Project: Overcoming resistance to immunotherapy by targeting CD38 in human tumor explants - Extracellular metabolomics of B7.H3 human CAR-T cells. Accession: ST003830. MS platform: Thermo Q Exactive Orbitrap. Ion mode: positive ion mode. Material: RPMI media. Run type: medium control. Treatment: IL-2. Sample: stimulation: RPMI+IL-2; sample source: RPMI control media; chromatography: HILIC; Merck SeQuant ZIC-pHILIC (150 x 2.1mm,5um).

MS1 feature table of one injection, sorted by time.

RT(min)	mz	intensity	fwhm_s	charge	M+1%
9.11	281.030	6.0e5	7	-	-
9.11	335.013	5.3e5	10	-	-
9.11	219.027	5.0e5	7	-	-
9.11	389.167	4.9e5	10	-	-
9.11	315.088	4.9e5	13	-	-
9.11	181.090	4.3e5	9	-	-
9.11	109.029	4.3e5	8	-	-
9.11	278.124	4.0e5	13	-	-
9.11	280.102	3.8e5	8	-	-
9.11	682.128	3.6e5	8	-	-
9.11	265.057	3.4e5	7	-	-
9.11	781.195	3.4e5	5	-	-
9.11	313.052	3.3e5	7	-	-
9.11	80.948	2.7e5	7	-	-
9.11	88.039	2.5e5	6	-	-
9.11	346.124	2.3e5	6	-	-
9.11	115.075	2.3e5	9	-	-
9.13	306.030	2.1e6	8	-	-
9.13	323.095	1.9e6	9	-	-
9.13	495.076	1.6e6	9	1	14
9.13	579.152	1.4e6	16	1	26
9.13	127.039	1.2e6	7	-	-
9.13	238.092	1.0e6	8	-	-
9.13	140.082	9.2e5	18	-	-
9.13	494.080	8.1e5	10	-	-
9.13	571.166	7.6e5	9	-	-
9.13	368.136	7.0e5	9	-	-
9.13	284.080	6.7e5	10	-	-
9.13	323.000	6.7e5	8	-	-
9.13	333.099	6.1e5	16	-	-
9.13	133.105	5.7e5	16	-	-
9.13	184.046	5.5e5	11	-	-
9.13	404.157	5.0e5	9	-	-
9.13	683.125	4.7e5	8	-	-
9.13	555.223	4.2e5	9	-	-
9.13	574.196	3.9e5	7	-	-
9.13	119.045	3.3e5	7	-	-
9.13	160.061	3.2e5	5	-	-
9.13	98.060	2.8e5	16	-	-
9.15	301.074	9.1e5	13	-	-
9.15	242.284	6.7e5	23	-	-
9.15	250.051	6.1e5	7	-	-
9.15	482.135	5.9e5	7	-	-
9.15	566.210	4.2e5	7	-	-
9.15	202.180	4.0e5	11	-	-
9.15	194.085	3.2e5	10	-	-
9.17	165.051	8.9e5	13	-	-
9.17	286.151	6.2e5	9	-	-
9.17	487.090	5.9e5	8	-	-
9.17	143.019	4.5e5	9	-	-
9.17	392.288	2.8e5	8	-	-
9.17	116.107	2.7e5	7	-	-
9.17	154.086	2.5e5	9	-	-
9.17	124.024	2.4e5	8	-	-
9.19	515.190	1.8e6	6	1	18
9.19	324.117	4.9e5	9	-	-
9.19	228.196	4.3e5	14	-	-
9.19	297.131	4.2e5	10	-	-
9.19	100.076	3.7e5	39	-	-
9.19	186.088	3.7e5	7	-	-
9.19	123.055	2.7e5	10	-	-
9.19	172.116	2.6e5	7	-	-
9.21	302.135	2.0e6	16	-	-
9.21	130.033	1.0e6	5	-	-
9.21	578.155	7.1e5	16	-	-
9.21	356.111	7.0e5	10	-	-
9.21	189.124	6.1e5	11	-	-
9.21	595.125	4.6e5	10	-	-
9.21	537.171	4.6e5	5	-	-
9.23	249.108	1.7e6	23	-	-
9.23	160.108	7.0e5	13	-	-
9.23	373.082	6.8e5	6	-	-
9.27	130.041	1.8e6	16	-	-
9.27	315.128	8.1e5	15	-	-
9.29	315.115	1.2e6	10	-	-
9.29	342.140	1.1e6	13	-	-
9.29	331.111	7.7e5	8	-	-
9.29	85.052	7.1e5	13	-	-
9.29	337.109	5.8e5	9	-	-
9.29	112.076	4.9e5	7	-	-
9.30	112.039	1.1e6	14	-	-
9.30	317.095	9.0e5	14	-	-
9.30	461.184	7.2e5	8	-	-
9.30	82.065	5.0e5	10	-	-
9.32	293.145	1.5e6	14	-	-
9.32	277.103	1.1e6	17	-	-
9.32	80.050	5.1e5	14	-	-
9.34	358.164	1.1e6	11	-	-
9.34	210.072	6.1e5	8	-	-
9.34	112.076	5.9e5	7	-	-
9.34	211.108	5.1e5	14	-	-
9.34	225.054	3.5e5	8	-	-
9.36	130.090	2.7e6	9	-	-
9.36	130.043	2.5e6	17	-	-
9.36	147.057	1.8e6	11	-	-
9.36	130.034	1.5e6	11	-	-
9.36	147.088	1.5e6	8	-	-
9.36	130.066	1.3e6	14	-	-
9.36	173.092	1.3e6	11	-	-
9.36	102.074	1.1e6	15	-	-
9.36	110.060	1.0e6	39	-	-
9.36	157.097	8.0e5	23	-	-
9.38	147.087	2.3e6	11	-	-
9.38	130.058	2.1e6	15	-	-
9.38	147.064	1.5e6	15	-	-
9.38	140.071	1.1e6	25	-	-
9.38	107.061	4.7e5	18	-	-
9.40	295.114	2.5e6	14	-	-
9.40	259.092	7.8e5	17	-	-
9.40	269.063	5.6e5	11	-	-
9.40	316.054	3.4e5	5	-	-
9.42	186.076	6.5e5	11	-	-
9.42	178.086	6.2e5	30	-	-
9.42	103.087	3.2e5	13	-	-
9.44	133.066	9.7e5	9	-	-
9.44	205.082	2.5e5	13	-	-
9.46	74.024	1.4e6	10	-	-
9.46	290.085	1.0e6	14	-	-
9.46	196.057	3.0e5	9	-	-
9.46	257.124	2.7e5	7	-	-
9.46	231.098	2.7e5	16	-	-
9.48	130.046	2.4e6	6	-	-
9.48	88.039	1.8e6	10	-	-
9.48	134.058	1.2e6	10	-	-
9.48	445.093	1.0e6	11	-	-
9.48	157.061	8.0e5	9	-	-
9.48	298.040	3.7e5	8	-	-
9.48	383.039	2.9e5	5	-	-
9.50	342.140	6.9e5	5	-	-
9.50	232.082	5.2e5	11	-	-
9.50	261.145	5.0e5	11	-	-
9.50	287.084	4.8e5	8	-	-
9.50	219.996	4.8e5	13	-	-
9.50	167.082	3.8e5	23	-	-
9.50	263.002	3.4e5	6	-	-
9.50	869.870	3.0e5	18	-	-
9.50	144.102	2.5e5	14	-	-
9.51	177.025	1.8e6	14	-	-
9.51	299.135	8.2e5	21	-	-
9.51	176.103	6.7e5	10	-	-
9.51	171.017	5.7e5	10	-	-
9.51	233.124	3.6e5	14	-	-
9.51	219.134	3.1e5	12	-	-
9.51	192.999	2.8e5	13	-	-
9.53	264.119	4.1e5	10	-	-
9.53	139.087	3.1e5	40	-	-
9.53	309.065	2.7e5	7	-	-
9.55	868.870	1.5e6	16	-	-
9.55	876.881	9.9e5	16	2	96
9.55	869.371	6.5e5	16	-	-
9.55	288.119	5.1e5	12	-	-
9.55	189.087	4.2e5	16	-	-
9.55	331.061	3.4e5	12	-	-
9.55	162.087	2.6e5	8	-	-
9.57	161.129	2.4e6	13	-	-
9.57	263.087	7.7e5	13	-	-
9.57	186.088	3.8e5	12	-	-
9.57	342.103	3.6e5	13	-	-
9.57	879.357	3.3e5	22	2	118
9.57	156.083	3.0e5	14	-	-
9.57	245.077	2.4e5	10	-	-
9.59	307.104	4.2e5	12	-	-
9.59	241.155	3.2e5	96	-	-
9.59	87.044	2.7e5	9	-	-
9.61	249.096	1.5e6	10	-	-
9.61	126.055	1.2e6	77	-	-
9.61	181.109	6.9e5	13	-	-
9.61	228.111	5.8e5	14	-	-
9.61	191.066	4.9e5	15	-	-
9.61	204.111	4.8e5	12	-	-
9.61	123.055	4.2e5	69	-	-
9.61	179.082	2.3e5	35	-	-
9.61	142.086	2.3e5	131	-	-
9.61	131.118	2.3e5	13	-	-
9.63	120.045	1.7e6	12	-	-
9.63	868.368	1.6e6	15	-	-
9.63	210.088	1.4e6	15	-	-
9.63	164.067	5.5e5	73	-	-
9.63	209.103	3.1e5	10	-	-
9.63	276.196	2.6e5	21	-	-
9.63	134.118	2.6e5	23	-	-
9.63	142.123	2.5e5	146	-	-
9.65	149.023	8.9e5	145	-	-
9.65	148.097	7.2e5	13	-	-
9.65	289.079	5.9e5	10	-	-
9.65	256.093	5.1e5	12	-	-
9.65	166.097	4.8e5	51	-	-
9.65	317.146	4.7e5	17	-	-
9.65	115.075	4.7e5	53	-	-
9.65	155.107	4.2e5	118	-	-
9.65	128.107	4.1e5	25	-	-
9.65	326.108	3.9e5	12	-	-
9.65	348.090	2.8e5	10	-	-
9.67	268.093	8.2e5	10	-	-
9.67	274.103	3.7e5	9	-	-
9.67	136.076	3.7e5	44	-	-
9.67	302.098	2.8e5	23	-	-
9.67	127.039	2.5e5	36	-	-
9.67	197.092	2.4e5	40	-	-
9.69	180.087	2.1e6	17	1	10
